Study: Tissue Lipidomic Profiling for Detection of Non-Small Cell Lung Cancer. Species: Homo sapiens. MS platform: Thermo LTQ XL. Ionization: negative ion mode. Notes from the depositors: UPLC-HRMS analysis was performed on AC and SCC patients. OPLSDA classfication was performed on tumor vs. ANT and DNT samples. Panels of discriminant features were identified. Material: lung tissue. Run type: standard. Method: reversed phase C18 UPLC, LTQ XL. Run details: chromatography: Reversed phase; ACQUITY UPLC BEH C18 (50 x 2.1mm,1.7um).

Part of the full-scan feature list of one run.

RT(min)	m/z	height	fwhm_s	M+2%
5.88	145.023	2.9e4	16	-
5.88	122.031	2.7e4	11	-
5.88	247.073	2.3e4	7	-
5.90	312.072	5.2e4	159	-
5.90	168.030	4.1e4	32	-
5.90	226.062	3.4e4	29	-
5.90	135.970	2.9e4	13	-
5.92	822.532	4.1e4	12	-
5.92	445.073	3.9e4	65	-
5.92	214.025	3.7e4	55	-
5.92	281.842	3.7e4	9	-
5.92	230.057	3.3e4	20	-
5.94	141.074	4.0e4	31	-
5.94	131.024	3.3e4	14	-
5.94	265.073	3.3e4	20	-
5.96	469.986	4.2e4	150	-
5.96	191.945	3.5e4	15	-
5.96	212.009	2.5e4	13	-
5.98	145.086	3.8e4	69	-
5.98	176.034	2.6e4	16	-
5.98	177.066	2.3e4	8	-
6.00	210.050	3.8e4	19	-
6.00	158.054	3.7e4	26	-
6.00	228.041	3.2e4	45	-
6.00	181.079	3.0e4	95	-
6.00	532.925	2.7e4	7	-
6.00	146.054	2.3e4	11	-
6.02	214.073	3.8e4	39	-
6.02	158.046	3.7e4	19	-
6.02	154.086	2.8e4	18	-
6.02	215.128	2.7e4	7	-
6.02	103.039	2.7e4	32	-
6.02	201.030	2.5e4	6	-
6.04	188.009	4.9e4	82	-
6.04	193.035	3.0e4	9	-
6.04	328.067	2.8e4	14	-
6.04	223.026	2.7e4	6	-
6.04	667.062	2.7e4	12	-
6.04	184.026	2.6e4	15	-
6.04	283.074	2.3e4	9	-
6.06	167.902	3.2e4	40	-
6.06	161.071	2.9e4	14	-
6.06	264.053	2.2e4	12	-
6.08	204.030	3.2e4	9	-
6.08	320.963	3.1e4	47	-
6.08	196.014	2.5e4	7	-
6.10	249.041	2.5e4	14	-
6.11	142.023	3.9e4	93	-
6.11	172.998	3.2e4	31	-
6.11	165.041	2.6e4	7	-
6.11	135.044	2.6e4	8	-
6.13	281.842	3.3e4	54	-
6.15	125.899	4.6e4	66	-
6.15	212.881	3.6e4	9	-
6.15	129.045	3.3e4	7	-
6.15	152.063	3.1e4	20	-
6.15	355.029	2.6e4	33	-
6.17	250.073	4.4e4	356	-
6.17	216.041	3.6e4	36	-
6.17	246.042	3.4e4	11	-
6.17	166.014	3.3e4	31	-
6.17	233.057	3.1e4	43	-
6.17	228.160	2.9e4	11	-
6.17	176.034	2.8e4	11	-
6.17	173.071	2.6e4	16	-
6.17	298.056	2.6e4	13	-
6.19	190.025	3.7e4	81	-
6.19	117.044	3.5e4	141	-
6.19	226.016	3.5e4	52	-
6.19	223.026	2.7e4	14	-
6.19	261.053	2.6e4	8	-
6.19	266.068	2.4e4	22	-
6.21	192.041	3.4e4	20	-
6.21	199.849	3.2e4	42	-
6.21	171.833	3.2e4	13	-
6.21	140.034	3.0e4	9	-
6.21	380.714	3.0e4	6	-
6.23	216.031	3.9e4	109	-
6.23	200.082	3.7e4	39	-
6.23	203.045	3.3e4	27	-
6.23	187.041	3.1e4	68	-
6.23	272.859	2.9e4	14	-
6.23	283.191	2.7e4	20	-
6.23	256.063	2.6e4	16	-
6.23	181.062	2.3e4	8	-
6.25	253.073	2.9e4	24	-
6.25	219.031	2.9e4	12	-
6.25	201.030	2.2e4	11	-
6.27	108.027	4.0e4	187	-
6.27	178.025	3.7e4	54	-
6.27	160.998	3.5e4	20	-
6.27	159.038	3.2e4	61	-
6.27	187.014	3.0e4	15	-
6.27	240.089	2.7e4	7	-
6.27	252.024	2.7e4	20	-
6.29	230.047	3.9e4	12	-
6.29	822.532	3.2e4	11	-
6.29	168.066	3.1e4	41	-
6.29	296.050	2.8e4	9	-
6.29	209.017	2.1e4	11	-
6.31	290.039	4.5e4	552	-
6.31	201.113	4.4e4	15	-
6.31	169.023	3.6e4	18	-
6.31	310.931	2.7e4	35	-
6.31	663.568	2.7e4	8	-
6.33	131.043	3.9e4	33	-
6.35	248.973	4.2e4	46	-
6.35	299.919	3.1e4	8	-
6.35	186.041	2.5e4	8	-
6.35	172.097	2.3e4	13	-
6.37	175.014	4.2e4	61	-
6.37	315.071	3.7e4	61	-
6.37	303.071	3.2e4	29	-
6.37	156.019	3.1e4	18	-
6.37	193.035	3.0e4	13	-
6.37	373.142	2.9e4	28	-
6.39	198.041	5.0e4	173	-
6.39	158.046	3.4e4	7	-
6.39	145.086	3.4e4	35	-
6.39	228.041	3.3e4	15	-
6.39	199.051	3.0e4	7	-
6.41	154.941	4.4e4	149	-
6.41	380.086	3.6e4	28	-
6.41	271.074	3.4e4	52	-
6.41	157.014	2.8e4	18	-
6.41	189.066	2.7e4	8	-
6.43	263.985	5.0e4	163	-
6.43	160.998	4.0e4	18	-
6.43	342.130	3.4e4	8	-
6.43	311.169	2.8e4	34	-
6.43	355.029	2.7e4	8	-
6.45	140.034	3.7e4	14	-
6.45	196.014	2.8e4	15	-
6.47	172.014	4.6e4	481	-
6.47	112.003	4.3e4	55	-
6.47	141.045	4.2e4	105	-
6.47	249.978	3.9e4	36	-
6.47	229.036	2.9e4	18	-
6.47	136.003	2.8e4	23	-
6.47	221.800	2.7e4	16	-
6.47	264.053	2.4e4	18	-
6.47	127.038	2.1e4	8	-
6.49	235.073	3.4e4	27	-
6.49	358.952	3.3e4	19	-
6.49	240.052	2.6e4	9	-
6.49	164.063	2.5e4	7	-
6.51	131.070	4.4e4	61	-
6.51	219.067	4.1e4	12	-
6.51	163.039	3.1e4	34	-
6.53	151.039	3.7e4	121	-
6.53	173.071	3.1e4	8	-
6.53	206.071	2.9e4	12	-
6.55	376.086	4.3e4	202	-
6.55	172.062	3.3e4	15	-
6.55	177.018	3.1e4	43	-
6.55	300.089	2.9e4	26	-
6.55	223.026	2.6e4	6	-
6.57	245.058	3.9e4	113	-
6.57	218.906	3.9e4	36	-
6.57	822.532	2.8e4	18	-
6.58	240.031	3.6e4	62	-
6.58	261.053	2.8e4	18	-
6.58	373.141	2.1e4	13	-
6.60	229.073	4.2e4	100	-
6.60	283.191	2.7e4	15	-
6.60	196.044	2.6e4	18	-
6.62	210.050	3.2e4	18	-
6.62	445.073	3.1e4	12	-
6.62	164.064	3.0e4	12	-
6.62	242.068	2.7e4	9	-
6.64	320.963	3.1e4	18	-
6.64	138.030	3.0e4	12	-
6.64	143.043	3.0e4	33	-
6.66	253.073	3.3e4	15	-
6.68	179.045	4.0e4	55	-
6.68	293.050	3.8e4	29	-
6.68	252.052	3.4e4	31	-
6.68	169.023	3.3e4	11	-
6.68	152.063	2.6e4	23	-
6.70	204.041	3.6e4	68	-
6.70	299.919	3.1e4	19	-
6.70	151.014	2.9e4	39	-
6.70	296.050	2.7e4	8	-
6.70	278.068	2.4e4	8	-
6.72	103.039	3.5e4	13	-
6.72	175.959	3.0e4	21	-
6.72	162.892	2.8e4	13	-
6.72	471.983	2.8e4	9	-
6.72	411.072	2.6e4	6	-
6.72	219.051	2.3e4	26	-
6.72	276.089	2.1e4	9	-
6.72	117.054	2.1e4	11	-
6.74	117.027	5.1e4	402	-
6.74	329.051	3.7e4	127	-
6.74	255.052	2.8e4	18	-
6.76	233.057	3.7e4	19	-
6.76	215.993	3.6e4	19	-
6.76	214.073	3.5e4	9	-
6.76	263.057	3.2e4	12	-
6.76	199.051	2.4e4	9	-
